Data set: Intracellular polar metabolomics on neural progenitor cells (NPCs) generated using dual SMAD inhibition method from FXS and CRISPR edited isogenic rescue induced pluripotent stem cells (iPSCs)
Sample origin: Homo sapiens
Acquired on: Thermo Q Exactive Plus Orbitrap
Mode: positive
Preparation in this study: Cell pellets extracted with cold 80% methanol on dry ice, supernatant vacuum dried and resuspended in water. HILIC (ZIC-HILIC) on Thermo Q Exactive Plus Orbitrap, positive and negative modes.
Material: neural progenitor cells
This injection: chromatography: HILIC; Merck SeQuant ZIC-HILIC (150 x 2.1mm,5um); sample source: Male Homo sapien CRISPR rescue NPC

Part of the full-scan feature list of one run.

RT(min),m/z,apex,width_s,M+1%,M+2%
15.38,147.084,3.9e4,19,-,-
15.38,117.139,3.4e4,29,-,-
15.38,167.107,3.3e4,20,-,-
15.40,146.137,4.1e4,23,-,-
15.40,110.073,2.7e4,9,-,-
15.43,136.067,4.3e4,32,-,-
15.43,108.081,3.6e4,10,-,-
15.43,89.055,3.4e4,29,-,-
15.43,241.179,3.0e4,12,-,-
15.45,200.058,3.0e4,13,-,-
15.48,185.165,4.1e4,43,-,-
15.48,297.960,3.8e4,9,-,-
15.48,286.237,3.2e4,10,-,-
15.50,150.055,4.3e4,38,-,-
15.50,196.097,3.9e4,14,-,-
15.50,105.066,3.0e4,12,-,-
15.53,161.071,3.5e4,14,-,-
15.53,142.142,2.8e4,9,-,-
15.55,180.138,4.9e4,54,-,-
15.55,122.096,4.5e4,90,-,-
15.55,183.079,3.9e4,26,-,-
15.55,132.149,3.2e4,23,-,-
15.57,358.233,4.9e4,55,-,-
15.57,355.944,3.3e4,14,-,-
15.57,113.060,3.2e4,10,-,-
15.57,154.122,3.0e4,25,-,-
15.60,91.055,1.1e5,17,-,-
15.60,163.075,4.5e4,45,-,-
15.60,175.108,4.4e4,13,-,-
15.62,617.947,5.3e4,22,-,-
15.62,174.076,5.1e4,43,-,-
15.62,117.066,3.9e4,35,-,-
15.62,125.060,3.1e4,19,-,-
15.65,710.362,7.7e4,9,-,-
15.67,123.060,6.7e4,41,-,-
15.67,618.072,6.2e4,28,-,-
15.67,122.086,6.1e4,19,-,-
15.67,152.107,4.9e4,42,-,-
15.67,97.084,4.0e4,17,-,-
15.67,124.112,3.8e4,28,-,-
